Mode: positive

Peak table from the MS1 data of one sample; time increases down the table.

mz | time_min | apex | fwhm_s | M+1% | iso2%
721.459 | 13.51 | 3.8e1 | 3 | - | -
674.291 | 13.51 | 3.6e1 | 11 | - | -
641.285 | 13.51 | 4.5e1 | 11 | - | -
616.407 | 13.52 | 7.0e1 | 4 | - | -
391.282 | 13.52 | 3.8e1 | 26 | - | -
631.395 | 13.53 | 4.4e1 | 19 | - | -
541.391 | 13.54 | 1.2e2 | 14 | - | -
375.166 | 13.54 | 1.2e2 | 17 | 45 | -
689.294 | 13.55 | 7.1e1 | 10 | - | -
595.477 | 13.55 | 4.2e1 | 8 | - | -
542.387 | 13.56 | 5.9e1 | 13 | - | -
595.467 | 13.56 | 5.3e1 | 10 | - | -
895.274 | 13.56 | 3.7e1 | 7 | - | -
531.370 | 13.56 | 1.7e2 | 21 | - | -
693.422 | 13.56 | 7.1e1 | 17 | 52 | -
376.165 | 13.56 | 6.8e1 | 17 | - | -
606.258 | 13.56 | 5.1e1 | 4 | - | -
634.415 | 13.56 | 4.9e1 | 4 | - | -
609.269 | 13.56 | 4.3e1 | 3 | - | -
487.319 | 13.56 | 3.7e1 | 4 | - | -
724.464 | 13.57 | 6.1e1 | 12 | - | -
470.708 | 13.57 | 5.8e1 | 15 | - | -
731.385 | 13.57 | 5.2e1 | 7 | - | -
795.347 | 13.57 | 4.7e1 | 14 | - | -
715.406 | 13.58 | 1.7e2 | 19 | - | -
749.340 | 13.58 | 3.6e1 | 10 | - | -
514.361 | 13.59 | 1.3e2 | 19 | 29 | -
616.413 | 13.59 | 7.0e1 | 23 | - | -
710.452 | 13.59 | 6.8e1 | 5 | 40 | -
600.418 | 13.59 | 4.8e1 | 19 | - | -
469.279 | 13.60 | 1.3e2 | 15 | - | -
524.371 | 13.60 | 7.5e1 | 11 | - | -
617.421 | 13.60 | 5.9e1 | 20 | - | -
710.444 | 13.61 | 5.8e1 | 8 | - | -
375.672 | 13.61 | 5.3e1 | 4 | - | -
738.497 | 13.61 | 4.2e1 | 12 | - | -
731.376 | 13.62 | 5.2e1 | 5 | 65 | -
245.882 | 13.63 | 4.9e1 | 21 | - | -
631.401 | 13.64 | 3.9e1 | 3 | - | -
559.404 | 13.66 | 6.2e1 | 5 | - | -
905.486 | 13.66 | 4.1e1 | 8 | - | -
471.211 | 13.67 | 6.6e1 | 4 | - | -
470.713 | 13.68 | 5.4e1 | 7 | - | -
749.349 | 13.70 | 3.9e1 | 7 | - | -
140.992 | 13.71 | 7.2e1 | 5 | - | -
724.457 | 13.71 | 4.3e1 | 4 | - | -
606.249 | 13.72 | 6.2e1 | 9 | - | -
223.988 | 13.72 | 3.6e1 | 26 | - | -
715.411 | 13.74 | 1.5e2 | 5 | - | -
670.291 | 13.74 | 5.1e1 | 11 | - | -
375.670 | 13.74 | 4.6e1 | 5 | - | -
707.467 | 13.75 | 5.2e1 | 6 | - | -
710.453 | 13.75 | 4.4e1 | 7 | - | -
281.067 | 13.78 | 4.8e1 | 4 | - | -
573.483 | 13.78 | 4.1e1 | 4 | - | -
716.409 | 13.78 | 7.0e1 | 17 | - | -
149.022 | 13.79 | 6.4e1 | 13 | - | -
640.282 | 13.79 | 5.2e1 | 13 | - | -
595.468 | 13.79 | 4.5e1 | 12 | - | -
673.289 | 13.80 | 4.4e1 | 8 | - | -
391.279 | 13.81 | 3.8e1 | 6 | - | -
703.298 | 13.81 | 3.8e1 | 8 | - | -
280.261 | 13.83 | 1.3e2 | 19 | - | -
618.428 | 13.83 | 6.9e1 | 16 | - | -
140.995 | 13.83 | 6.4e1 | 12 | - | -
689.282 | 13.83 | 4.0e1 | 6 | 41 | -
615.405 | 13.83 | 1.4e2 | 5 | - | -
383.257 | 13.83 | 7.2e1 | 7 | - | -
633.419 | 13.84 | 1.7e2 | 7 | - | -
635.421 | 13.84 | 3.9e1 | 11 | - | -
599.417 | 13.85 | 1.4e2 | 7 | - | -
532.372 | 13.85 | 3.8e1 | 11 | - | -
639.284 | 13.86 | 9.5e1 | 38 | - | -
665.402 | 13.86 | 4.3e1 | 4 | 69 | -
575.408 | 13.86 | 3.7e1 | 5 | - | -
513.356 | 13.89 | 8.1e1 | 6 | - | -
571.476 | 13.89 | 7.0e1 | 5 | 52 | -
595.476 | 13.89 | 5.0e1 | 6 | - | -
755.454 | 13.89 | 5.8e1 | 10 | - | -
573.487 | 13.89 | 3.9e1 | 6 | - | -
557.387 | 13.91 | 9.0e1 | 15 | 35 | -
397.183 | 13.91 | 4.0e1 | 7 | - | -
186.982 | 13.92 | 3.9e1 | 26 | - | -
760.436 | 13.93 | 4.7e1 | 5 | - | -
149.025 | 13.94 | 6.2e1 | 10 | - | -
181.121 | 13.94 | 3.8e1 | 15 | - | -
669.273 | 13.95 | 5.0e1 | 4 | - | -
640.286 | 13.95 | 4.4e1 | 20 | - | -
689.324 | 13.96 | 3.8e1 | 5 | - | -
671.291 | 13.97 | 1.2e2 | 15 | - | -
665.393 | 13.97 | 4.3e1 | 5 | - | -
670.289 | 13.98 | 8.1e1 | 7 | - | -
575.395 | 13.98 | 3.9e1 | 6 | - | -
617.421 | 13.99 | 1.6e2 | 17 | - | -
732.567 | 13.99 | 5.1e1 | 19 | - | -
754.479 | 14.00 | 5.1e1 | 7 | - | -
657.290 | 14.00 | 6.0e1 | 15 | - | -
759.438 | 14.01 | 9.4e1 | 12 | - | -
117.961 | 14.01 | 5.1e1 | 14 | - | -
669.264 | 14.01 | 3.7e1 | 5 | - | -
632.396 | 14.02 | 4.1e1 | 4 | - | -
707.475 | 14.03 | 5.2e1 | 5 | - | -
335.149 | 14.04 | 8.2e1 | 5 | - | -
623.283 | 14.04 | 4.4e1 | 10 | - | -
335.152 | 14.05 | 7.2e1 | 15 | - | -
595.470 | 14.05 | 6.5e1 | 13 | - | -
573.487 | 14.05 | 4.8e1 | 17 | 34 | -
489.354 | 14.05 | 4.5e1 | 3 | - | -
557.378 | 14.06 | 3.7e1 | 2 | - | -
243.884 | 14.08 | 8.3e1 | 40 | - | -
672.288 | 14.08 | 5.2e1 | 6 | - | -
687.299 | 14.09 | 4.5e1 | 10 | - | -
814.524 | 14.09 | 4.5e1 | 12 | - | -
802.474 | 14.10 | 6.5e1 | 5 | - | -
670.300 | 14.10 | 6.3e1 | 6 | - | -
489.352 | 14.10 | 3.8e1 | 14 | - | -
597.477 | 14.11 | 4.6e1 | 4 | - | -
703.308 | 14.11 | 3.9e1 | 4 | - | -
435.288 | 14.11 | 5.6e1 | 12 | - | -
818.481 | 14.12 | 1.1e2 | 25 | - | -
833.453 | 14.12 | 6.0e1 | 9 | - | -
181.122 | 14.12 | 5.3e1 | 14 | - | -
650.420 | 14.12 | 5.3e1 | 5 | - | -
778.497 | 14.12 | 4.7e1 | 3 | - | -
812.519 | 14.13 | 1.6e2 | 16 | 51 | -
772.486 | 14.13 | 4.8e1 | 13 | - | -
315.190 | 14.13 | 3.6e1 | 5 | - | -
833.443 | 14.14 | 7.4e1 | 17 | - | -
513.244 | 14.14 | 6.6e1 | 18 | 57 | -
665.401 | 14.14 | 6.4e1 | 10 | - | -
177.054 | 14.14 | 6.4e1 | 94 | - | -
352.317 | 14.14 | 4.3e1 | 9 | - | -
451.288 | 14.14 | 4.0e1 | 6 | - | -
140.996 | 14.14 | 3.9e1 | 5 | - | -
632.407 | 14.15 | 1.1e2 | 15 | - | -
605.375 | 14.15 | 7.7e1 | 17 | - | -
613.397 | 14.15 | 5.3e1 | 6 | - | -
732.572 | 14.15 | 5.0e1 | 5 | - | -
391.276 | 14.15 | 4.4e1 | 5 | - | -
382.247 | 14.15 | 4.0e1 | 7 | - | -
664.408 | 14.15 | 3.6e1 | 4 | - | -
635.421 | 14.16 | 8.6e1 | 12 | - | -
627.458 | 14.16 | 6.2e1 | 12 | - | -
514.242 | 14.16 | 4.7e1 | 17 | - | -
759.471 | 14.16 | 4.3e1 | 16 | 71 | -
587.393 | 14.16 | 4.1e1 | 7 | - | -
299.199 | 14.16 | 6.3e1 | 12 | - | -
291.194 | 14.16 | 5.2e1 | 13 | - | -
572.463 | 14.16 | 4.9e1 | 3 | - | -
705.442 | 14.16 | 4.5e1 | 7 | - | -
513.749 | 14.16 | 4.1e1 | 17 | - | -
451.278 | 14.16 | 3.8e1 | 4 | - | -
573.395 | 14.17 | 1.6e2 | 12 | - | -
583.417 | 14.17 | 1.2e2 | 7 | - | -
598.409 | 14.17 | 1.1e2 | 5 | - | -
355.282 | 14.17 | 7.1e1 | 19 | - | -
1007.561 | 14.17 | 5.7e1 | 16 | - | -
365.248 | 14.17 | 5.5e1 | 3 | - | -
343.224 | 14.17 | 4.8e1 | 8 | - | -
740.516 | 14.17 | 3.9e1 | 7 | - | -
761.485 | 14.18 | 6.6e1 | 14 | 58 | -
506.189 | 14.18 | 4.0e1 | 6 | - | -
383.256 | 14.19 | 1.8e2 | 14 | 32 | -
597.400 | 14.19 | 1.4e2 | 9 | - | -
317.210 | 14.19 | 1.2e2 | 14 | - | -
598.401 | 14.19 | 1.1e2 | 9 | - | -
501.356 | 14.19 | 1.0e2 | 11 | - | -
673.428 | 14.19 | 8.6e1 | 13 | - | -
614.404 | 14.19 | 5.4e1 | 10 | - | -
409.270 | 14.19 | 4.1e1 | 6 | - | -
672.425 | 14.20 | 1.1e2 | 14 | - | -
645.402 | 14.20 | 6.4e1 | 10 | - | -
1007.561 | 14.20 | 5.7e1 | 16 | - | -
835.426 | 14.20 | 4.7e1 | 9 | - | -
587.411 | 14.20 | 4.4e1 | 12 | - | -
631.399 | 14.21 | 1.4e2 | 17 | - | -
796.523 | 14.21 | 1.0e2 | 16 | 50 | -
469.281 | 14.21 | 8.0e1 | 19 | - | -
663.416 | 14.21 | 7.7e1 | 10 | 43 | 79
450.265 | 14.21 | 5.4e1 | 4 | - | -
395.250 | 14.21 | 5.0e1 | 10 | - | -
688.417 | 14.21 | 4.3e1 | 3 | - | -
650.414 | 14.22 | 8.4e1 | 15 | 54 | -
743.475 | 14.22 | 8.1e1 | 19 | 65 | -
574.402 | 14.22 | 7.8e1 | 12 | - | -
819.478 | 14.22 | 4.9e1 | 7 | - | -
419.203 | 14.22 | 4.0e1 | 6 | - | -
101.966 | 14.22 | 3.6e1 | 32 | - | -
242.958 | 14.22 | 6.4e1 | 6 | - | -
732.556 | 14.22 | 5.0e1 | 2 | - | -
834.455 | 14.22 | 3.8e1 | 5 | - | -
707.466 | 14.23 | 7.5e1 | 28 | - | -
529.386 | 14.23 | 5.7e1 | 14 | 52 | -
291.198 | 14.23 | 5.3e1 | 8 | - | -
991.570 | 14.23 | 5.2e1 | 10 | - | -
709.483 | 14.23 | 3.7e1 | 7 | - | -
450.270 | 14.24 | 7.0e1 | 21 | - | -
840.533 | 14.24 | 4.0e1 | 9 | - | -
649.411 | 14.25 | 1.3e2 | 16 | - | -
418.204 | 14.25 | 6.8e1 | 17 | - | -
